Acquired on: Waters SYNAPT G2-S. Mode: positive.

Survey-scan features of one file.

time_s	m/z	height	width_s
10	232.910	2.2e2	25
16	176.986	2.4e2	24
19	190.939	1.9e2	17
25	166.958	3.0e2	8
26	216.939	2.2e2	26
27	230.958	2.7e2	16
30	252.909	1.8e2	11
33	258.901	2.1e2	8
34	196.919	4.8e3	10
34	178.908	3.2e3	8
34	214.929	1.2e3	10
34	162.968	1.0e3	9
34	118.978	4.8e2	8
34	191.940	4.6e2	9
34	159.968	4.0e2	8
34	224.926	3.8e2	10
34	184.862	3.4e2	16
34	235.867	3.4e2	12
34	236.833	3.4e2	7
34	216.872	3.3e2	5
34	228.944	3.1e2	9
34	379.014	2.9e2	9
34	262.875	2.7e2	8
34	100.931	2.6e2	6
34	277.878	2.6e2	18
34	250.893	2.4e2	9
34	184.929	2.1e2	10
34	229.858	2.0e2	14
34	226.873	1.9e2	6
34	166.928	1.8e2	9
34	111.968	1.8e2	7
35	246.861	9.3e3	5
35	230.888	4.0e3	5
35	218.866	2.3e3	6
35	113.963	2.3e3	7
35	264.871	2.1e3	5
35	168.924	2.1e3	10
35	172.861	1.4e3	5
35	296.842	1.3e3	5
35	132.957	1.3e3	7
35	210.934	1.2e3	10
35	318.791	1.2e3	5
35	248.899	1.2e3	6
35	244.865	1.1e3	5
35	141.958	1.1e3	7
35	190.871	9.7e2	6
35	278.832	9.6e2	5
35	236.876	9.3e2	6
35	186.934	9.2e2	10
35	118.942	8.8e2	7
35	131.974	8.6e2	7
35	202.871	8.4e2	5
35	262.892	8.1e2	6
35	104.963	7.9e2	6
35	302.818	7.4e2	5
35	208.882	7.2e2	7
35	150.914	7.0e2	10
35	202.893	6.8e2	7
35	217.859	6.1e2	6
35	280.870	6.0e2	8
35	116.963	5.6e2	8
35	116.971	5.6e2	7
35	235.868	5.5e2	8
35	250.857	5.4e2	5
35	206.915	5.1e2	10
35	134.973	5.0e2	10
35	150.968	5.0e2	8
35	174.899	4.9e2	6
35	228.891	4.8e2	10
35	282.881	4.8e2	7
35	298.844	4.1e2	6
35	201.863	4.1e2	7
35	249.884	4.0e2	14
35	118.967	3.8e2	5
35	136.953	3.8e2	7
35	194.924	3.8e2	9
35	245.865	3.7e2	5
35	314.852	3.7e2	10
35	176.983	3.3e2	8
35	241.883	3.3e2	15
35	262.860	3.3e2	8
35	226.892	3.2e2	5
35	220.904	3.2e2	6
35	220.866	3.2e2	8
35	298.838	3.2e2	8
35	234.884	3.2e2	11
35	254.887	3.1e2	7
35	114.947	3.0e2	22
35	280.832	2.8e2	6
35	180.888	2.7e2	5
35	295.835	2.7e2	8
35	253.878	2.7e2	6
35	188.923	2.6e2	8
35	290.887	2.6e2	14
35	280.902	2.6e2	5
35	294.848	2.5e2	6
35	300.839	2.5e2	9
35	209.951	2.2e2	5
35	192.924	2.1e2	8
35	208.911	2.1e2	8
35	284.892	2.0e2	7
35	308.898	2.0e2	8
35	252.874	2.0e2	10
35	233.885	1.8e2	6
35	266.909	1.8e2	9
36	170.913	3.6e2	8
36	219.935	2.9e2	9
36	152.929	2.4e2	11
36	184.939	2.1e2	8
36	258.884	2.1e2	6
36	192.910	2.0e2	6
36	244.882	2.0e2	11
36	186.899	1.9e2	9
36	146.937	1.9e2	7
36	204.944	1.8e2	11
38	272.877	5.1e2	15
38	170.924	3.1e2	10
38	185.911	2.3e2	11
38	298.878	2.3e2	9
38	177.955	2.3e2	9
38	172.941	2.1e2	22
38	232.926	1.9e2	24
39	170.977	5.4e2	8
39	141.934	3.5e2	14
39	258.896	2.0e2	19
41	258.863	2.1e2	9
42	755.367	1.2e3	4
42	233.077	1.0e3	8
42	755.116	6.8e2	5
42	366.137	4.8e2	5
42	219.896	4.1e2	5
42	247.891	3.6e2	9
42	230.867	3.3e2	13
42	178.999	1.9e2	38
43	217.104	7.4e4	4
43	178.121	2.9e4	4
43	158.095	8.2e3	4
43	130.158	7.8e3	4
43	173.078	6.9e3	4
43	202.042	5.8e3	6
43	194.116	4.3e3	5
43	210.147	4.1e3	4
43	245.184	3.6e3	6
43	206.152	2.9e3	4
43	192.158	2.4e3	4
43	192.137	2.4e3	4
43	247.113	2.2e3	6
43	144.080	1.9e3	4
43	125.107	1.6e3	4
43	238.121	1.5e3	4
43	275.108	1.5e3	6
43	222.147	1.2e3	4
43	188.070	1.1e3	4
43	172.111	1.0e3	4
43	231.082	9.9e2	4
43	235.048	9.4e2	4
43	350.251	8.9e2	6
43	174.184	8.8e2	4
43	222.111	8.7e2	5
43	174.148	8.3e2	4
43	119.048	8.2e2	5
43	208.132	8.1e2	6
43	174.990	8.1e2	6
43	181.071	8.1e2	6
43	136.112	7.8e2	4
43	334.220	7.7e2	6
43	215.088	7.6e2	7
43	203.089	7.4e2	6
43	237.004	7.4e2	7
43	236.127	7.3e2	4
43	255.217	6.2e2	6
43	318.225	6.1e2	4
43	196.131	6.0e2	6
43	254.115	5.8e2	4
43	457.263	5.7e2	7
43	323.099	5.6e2	5
43	471.349	5.5e2	4
43	304.209	5.5e2	4
43	277.122	5.4e2	4
43	238.142	5.3e2	4
43	160.111	5.2e2	4
43	139.123	5.0e2	4
43	206.115	5.0e2	5
43	215.124	4.9e2	5
43	192.978	4.8e2	9
43	282.039	4.7e2	4
43	261.906	4.5e2	9
43	249.040	4.5e2	5
43	336.234	4.4e2	4
43	365.103	4.1e2	7
43	139.050	4.0e2	6
43	233.098	4.0e2	4
43	205.014	3.9e2	3
43	236.164	3.9e2	4
43	224.163	3.9e2	4
43	320.204	3.9e2	4
43	216.097	3.7e2	5
43	175.030	3.6e2	6
43	133.085	3.6e2	7
43	349.150	3.6e2	6
43	303.140	3.5e2	6
43	136.075	3.4e2	4
43	265.150	3.4e2	6
43	162.127	3.4e2	4
43	227.086	3.3e2	6
43	146.973	3.3e2	8
43	878.331	3.2e2	4
43	190.963	3.2e2	6
43	166.085	3.1e2	4
43	128.985	3.0e2	5
43	144.957	2.9e2	18
43	119.085	2.3e2	9
43	164.984	2.2e2	8
43	302.887	1.8e2	28
44	261.129	3.8e4	6
44	291.139	4.5e3	6
44	277.101	2.7e3	6
44	157.082	2.3e3	7
44	209.163	2.1e3	8
44	335.166	1.8e3	7
44	233.073	1.7e3	8
44	195.034	1.6e3	6
44	100.112	1.2e3	7
44	239.147	1.2e3	7
44	149.022	9.1e2	13
44	259.113	8.8e2	7
44	187.093	8.8e2	7
44	365.176	8.4e2	5
44	379.191	8.4e2	6
44	245.098	8.1e2	7
44	319.134	7.0e2	8
44	189.043	6.6e2	5
44	221.032	6.4e2	6
44	170.095	6.2e2	11
44	201.072	6.0e2	7
44	100.075	5.3e2	6
44	177.007	4.6e2	6
44	114.090	4.4e2	7
44	191.142	4.4e2	16
44	133.064	4.1e2	12
44	238.179	3.4e2	4
44	409.200	3.1e2	6
44	151.074	3.1e2	5
44	204.979	2.8e2	5
44	223.062	2.8e2	15
44	128.963	2.7e2	8
44	233.912	2.7e2	17
44	992.292	2.6e2	6
44	207.030	2.5e2	8
44	423.217	2.5e2	5
44	211.092	2.4e2	6
44	263.900	2.2e2	28
44	155.153	2.0e2	19
44	167.032	2.0e2	8
44	159.062	1.9e2	7
44	355.068	1.8e2	18
45	249.155	4.7e4	7
45	227.173	1.9e4	8
45	305.154	3.7e3	7
45	219.053	1.3e3	8
45	233.070	9.7e2	9
45	233.182	8.7e2	9
45	158.977	8.3e2	8
45	182.189	7.6e2	13
45	321.128	5.9e2	6
45	311.126	5.1e2	6
45	327.097	4.7e2	6
45	130.982	4.7e2	9
45	225.107	4.0e2	8
45	208.955	3.9e2	11
45	167.018	3.8e2	11
45	235.025	3.8e2	9
45	218.993	3.7e2	6
45	163.074	3.7e2	16
45	283.172	3.6e2	7
45	189.019	3.4e2	8
45	190.944	3.3e2	8
45	127.979	3.3e2	6
45	184.027	3.1e2	7
45	240.887	2.9e2	21
45	171.098	2.6e2	6
45	214.997	2.6e2	6
45	286.893	2.5e2	10
45	127.955	2.5e2	11
45	220.933	2.3e2	16
45	178.984	2.2e2	22
45	183.095	2.2e2	26
47	265.129	4.9e3	8
47	159.012	1.3e3	11
47	104.963	1.3e3	11
47	192.960	1.2e3	10
47	118.979	1.1e3	7
47	176.987	1.0e3	8
47	174.950	8.0e2	9
47	206.975	7.2e2	8
47	180.960	7.0e2	8
47	125.038	6.8e2	8
47	141.001	6.3e2	11
47	136.988	5.8e2	7
47	111.022	4.9e2	10
47	203.015	4.6e2	16
47	164.929	4.4e2	15
47	475.321	4.3e2	6
47	205.010	3.9e2	9
47	217.030	3.9e2	7
47	195.947	3.8e2	10
47	217.017	3.7e2	7
47	163.038	3.7e2	9
47	194.997	3.6e2	8
47	181.010	3.3e2	8
47	181.034	3.2e2	6
47	113.018	3.2e2	10
47	201.017	3.1e2	8
47	166.966	3.0e2	14
47	199.006	2.9e2	9
47	102.948	2.7e2	22
47	148.957	2.6e2	8
47	154.981	2.6e2	28
47	219.935	2.5e2	12
47	205.932	2.3e2	8
47	148.992	2.2e2	8
47	167.917	2.1e2	14
47	162.949	2.1e2	9
48	182.939	1.7e3	15
48	196.955	6.6e2	8
48	122.973	6.0e2	10
48	166.945	5.4e2	11
48	187.001	5.4e2	13
48	248.965	5.4e2	11
48	199.020	5.2e2	8
48	127.034	4.0e2	9
48	166.995	3.7e2	9
48	213.957	3.5e2	13
48	173.028	3.3e2	6
48	230.927	3.1e2	5
48	227.936	3.0e2	25
48	164.967	2.8e2	14
48	181.932	2.5e2	9
48	168.990	2.4e2	5
48	102.969	2.2e2	6
48	527.241	2.2e2	10
48	188.971	2.1e2	23
48	184.956	2.0e2	35
49	185.005	8.4e2	11
49	200.950	6.9e2	10
49	212.918	4.5e2	14
49	299.292	3.8e2	44
49	194.908	3.0e2	5
49	212.949	2.9e2	8
49	185.028	2.9e2	13
49	259.907	2.9e2	20
49	230.955	2.6e2	21
49	246.918	2.1e2	10
49	184.978	2.0e2	9
49	277.918	2.0e2	16
49	186.889	2.0e2	5
50	203.003	4.8e2	23
50	125.026	3.8e2	18
50	169.011	2.7e2	12
50	180.974	2.5e2	14
50	214.964	2.4e2	8
50	264.977	2.0e2	5
50	197.921	1.9e2	8
50	218.979	1.8e2	13
51	170.962	9.2e2	196
51	184.992	4.6e2	19
51	152.930	2.6e2	16
51	232.907	2.3e2	43
51	260.915	2.3e2	9
51	236.832	1.8e2	11
52	152.961	3.1e2	6
52	228.944	2.5e2	19
52	240.889	2.5e2	23
52	152.938	1.8e2	6
53	134.951	5.4e2	7
53	230.929	2.5e2	28
53	224.916	2.1e2	29
54	287.902	3.0e2	19
56	154.930	2.7e2	130
56	184.936	2.2e2	9
56	297.872	2.0e2	26
57	184.930	2.6e2	20
57	157.044	2.2e2	80
57	229.892	1.8e2	7
58	232.881	2.5e2	9
58	179.915	1.8e2	27
59	287.904	2.0e2	11
59	170.924	1.9e2	10
59	190.940	1.8e2	28
60	246.901	3.5e2	28
60	258.898	2.2e2	41
60	303.078	2.1e2	19
60	167.019	1.9e2	16
62	196.919	2.5e3	196
62	198.909	2.3e2	54
62	224.927	1.8e2	28
63	172.951	2.0e2	26
64	214.929	7.5e2	176
64	274.896	2.1e2	62
65	266.134	2.1e2	35
